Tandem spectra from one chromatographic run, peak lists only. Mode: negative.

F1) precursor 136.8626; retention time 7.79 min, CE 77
87.0865 5
96.9354 7
136.8625 999

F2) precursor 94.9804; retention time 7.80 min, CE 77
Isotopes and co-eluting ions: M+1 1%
75.9620 60
76.9699 999
77.9694 50
94.9804 458

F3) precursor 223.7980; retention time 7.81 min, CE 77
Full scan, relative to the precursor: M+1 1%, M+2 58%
83.0502 79
123.9018 939
125.8995 999
223.7982 66

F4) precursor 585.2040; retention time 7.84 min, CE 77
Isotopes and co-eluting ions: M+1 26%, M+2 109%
80.9649 79
92.0645 73
92.0707 46
114.9362 46
132.8676 999
133.9910 44
134.8650 69

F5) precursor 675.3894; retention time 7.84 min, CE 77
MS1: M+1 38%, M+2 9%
79.9572 999
166.0540 433

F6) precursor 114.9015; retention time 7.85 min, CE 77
92.0659 13
96.9267 9
114.9015 999

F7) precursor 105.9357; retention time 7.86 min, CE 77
57.9983 11
78.9856 13
92.0657 12
105.9357 999

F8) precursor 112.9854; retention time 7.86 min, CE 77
68.9956 999
112.9854 50

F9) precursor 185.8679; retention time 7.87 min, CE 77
87.0450 544
105.9357 999

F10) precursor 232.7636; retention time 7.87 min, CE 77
132.8676 771
134.8651 999

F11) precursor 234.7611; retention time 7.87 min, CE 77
132.8676 197
134.8651 999
136.8624 436

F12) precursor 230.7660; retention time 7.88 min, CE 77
132.8676 999

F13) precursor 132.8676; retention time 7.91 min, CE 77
54.0589 6
62.0804 5
79.9574 16
80.9651 50
132.8676 999

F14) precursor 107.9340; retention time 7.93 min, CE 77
53.0463 24
76.9084 25
92.0655 50
103.9198 39
107.9339 999

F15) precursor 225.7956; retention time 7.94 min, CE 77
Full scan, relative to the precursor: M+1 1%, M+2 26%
83.0500 73
123.9018 249
125.8995 999
127.8970 249
225.7954 59

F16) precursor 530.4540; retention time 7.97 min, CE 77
54.9151 81
92.0659 372
132.8678 627
134.8650 999
136.8624 255
316.1433 87
368.0288 85

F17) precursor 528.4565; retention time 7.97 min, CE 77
61.9702 93
100.9730 88
132.8676 999
134.8648 865
136.8624 155
174.9060 91
415.3213 119
428.5150 103

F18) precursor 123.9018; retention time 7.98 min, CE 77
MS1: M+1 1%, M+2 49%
123.9018 999

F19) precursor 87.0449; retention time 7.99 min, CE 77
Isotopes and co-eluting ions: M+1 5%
50.1957 75
67.5719 57
74.3143 67
79.5932 69
87.0450 999

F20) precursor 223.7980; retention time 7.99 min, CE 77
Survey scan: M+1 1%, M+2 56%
83.0501 55
123.9018 999
125.8995 993
223.7977 69

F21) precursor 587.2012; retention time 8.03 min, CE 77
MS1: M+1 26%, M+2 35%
79.9571 55
80.9648 128
92.0675 159
132.8676 178
134.8651 999

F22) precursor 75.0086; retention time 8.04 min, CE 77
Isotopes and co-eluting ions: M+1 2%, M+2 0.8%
56.2178 106
64.8545 125
75.0086 999

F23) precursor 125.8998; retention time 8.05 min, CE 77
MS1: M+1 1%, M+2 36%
58.9564 5
107.0351 6
125.8995 999

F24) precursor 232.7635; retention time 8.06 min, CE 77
132.8676 721
134.8651 999

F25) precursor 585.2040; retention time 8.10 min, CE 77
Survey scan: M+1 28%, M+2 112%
92.0641 74
92.0704 89
114.9365 44
116.9340 54
132.8676 999
134.8650 46

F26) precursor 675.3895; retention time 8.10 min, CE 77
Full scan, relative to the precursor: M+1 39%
79.9572 999
166.0540 395

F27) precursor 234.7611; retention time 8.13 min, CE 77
132.8676 169
134.8651 999
136.8626 486

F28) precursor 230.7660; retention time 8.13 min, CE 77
132.8676 999

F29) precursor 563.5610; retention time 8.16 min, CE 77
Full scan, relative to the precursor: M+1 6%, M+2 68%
54.0771 95
114.9361 999
116.9341 402
123.9013 125
212.8339 121
354.3469 96

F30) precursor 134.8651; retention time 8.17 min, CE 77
134.8651 999

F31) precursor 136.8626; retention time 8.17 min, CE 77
93.0343 5
96.9356 15
136.8625 999

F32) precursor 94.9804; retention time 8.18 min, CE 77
75.9621 63
76.9699 999
77.9695 55
94.9804 479

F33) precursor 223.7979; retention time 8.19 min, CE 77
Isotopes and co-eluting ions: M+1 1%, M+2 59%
83.0500 70
123.9018 999
125.8996 973
223.7985 83

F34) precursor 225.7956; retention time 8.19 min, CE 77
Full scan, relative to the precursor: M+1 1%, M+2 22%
81.0345 40
83.0500 79
123.9018 245
125.8995 999
127.8971 258
225.7953 59

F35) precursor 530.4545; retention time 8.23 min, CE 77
132.8676 698
134.8651 999
136.8624 222
204.1229 102
310.8271 101

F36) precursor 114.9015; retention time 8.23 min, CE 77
88.0370 9
96.9272 17
97.8986 12
114.9015 999

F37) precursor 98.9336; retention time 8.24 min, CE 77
60.9929 60
70.0099 6
80.9230 70
91.9392 8
96.9178 10
98.9336 999

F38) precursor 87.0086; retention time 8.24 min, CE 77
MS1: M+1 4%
53.3421 161
59.5800 136
62.9983 168
71.3745 150
87.0085 999

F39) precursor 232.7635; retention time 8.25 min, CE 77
132.8676 713
134.8651 999

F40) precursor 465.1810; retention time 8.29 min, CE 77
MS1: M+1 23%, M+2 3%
51.0494 680
52.0103 759
115.8869 999
127.9769 930
131.0819 873
202.9176 894

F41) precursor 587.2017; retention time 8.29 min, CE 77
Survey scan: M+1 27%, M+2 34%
92.0674 195
132.8675 200
134.8652 999

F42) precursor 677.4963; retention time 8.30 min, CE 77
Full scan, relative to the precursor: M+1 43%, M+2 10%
57.8918 473
79.9570 964
81.0344 883
83.0501 999
150.1376 475
211.1366 537
259.2721 536
387.2056 530
411.3079 514
451.3279 698
497.1447 484

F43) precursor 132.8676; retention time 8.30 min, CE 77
92.0674 10
132.8676 999

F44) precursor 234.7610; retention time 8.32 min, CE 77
132.8676 164
134.8651 999
136.8625 487

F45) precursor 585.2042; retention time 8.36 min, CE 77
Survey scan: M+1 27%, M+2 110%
114.9365 52
116.9339 46
132.8676 999
134.8649 60

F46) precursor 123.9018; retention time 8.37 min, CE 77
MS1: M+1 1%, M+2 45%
81.0855 7
92.0662 9
123.9018 999

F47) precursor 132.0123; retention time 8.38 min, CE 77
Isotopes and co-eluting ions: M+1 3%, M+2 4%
53.1559 999
58.5496 765
59.7724 773
75.2494 824
77.3775 824
85.9721 898
98.8271 895

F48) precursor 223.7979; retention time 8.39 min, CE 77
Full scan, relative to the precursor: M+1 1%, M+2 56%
83.0501 55
123.9018 999
125.8995 942
223.7978 82

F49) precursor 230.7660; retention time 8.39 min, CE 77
132.8676 999

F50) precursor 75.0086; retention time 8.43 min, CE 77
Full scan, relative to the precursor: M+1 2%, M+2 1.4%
59.7953 79
61.1071 88
64.6020 75
69.7274 79
75.0086 999

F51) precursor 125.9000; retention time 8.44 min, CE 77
92.0672 11
125.8995 999

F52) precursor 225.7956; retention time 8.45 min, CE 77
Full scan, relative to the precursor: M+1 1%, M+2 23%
83.0501 67
123.9018 231
125.8995 999
127.8970 272
225.7955 41

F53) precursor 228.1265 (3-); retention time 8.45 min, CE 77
82.0171 687
117.0343 263
125.8995 906
126.9031 47
127.8971 999
130.9310 43
137.0716 235

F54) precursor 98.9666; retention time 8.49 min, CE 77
60.9928 999
80.9230 967
91.9390 155
92.0661 190

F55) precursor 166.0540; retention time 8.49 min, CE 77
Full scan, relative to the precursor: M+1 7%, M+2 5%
79.9572 999
166.0540 240

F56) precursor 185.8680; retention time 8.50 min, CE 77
105.9357 999

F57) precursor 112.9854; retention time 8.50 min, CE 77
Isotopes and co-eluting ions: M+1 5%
68.9956 999

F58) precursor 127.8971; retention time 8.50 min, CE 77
79.9574 26
85.0292 47
92.0668 51
127.8970 999

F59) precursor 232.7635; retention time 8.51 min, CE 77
132.8676 732
134.8651 999

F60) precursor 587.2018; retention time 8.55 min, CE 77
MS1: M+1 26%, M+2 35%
92.0655 122
132.8677 257
134.8650 999

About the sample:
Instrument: Thermo Q Exactive Orbitrap
Run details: method: MS/MS negative mode; run type: pooled QC; chromatography: HILIC; SeQuant ZIC-pHILIC (150 x 4.2 mm, 5 um); material: Cultured cells
Study: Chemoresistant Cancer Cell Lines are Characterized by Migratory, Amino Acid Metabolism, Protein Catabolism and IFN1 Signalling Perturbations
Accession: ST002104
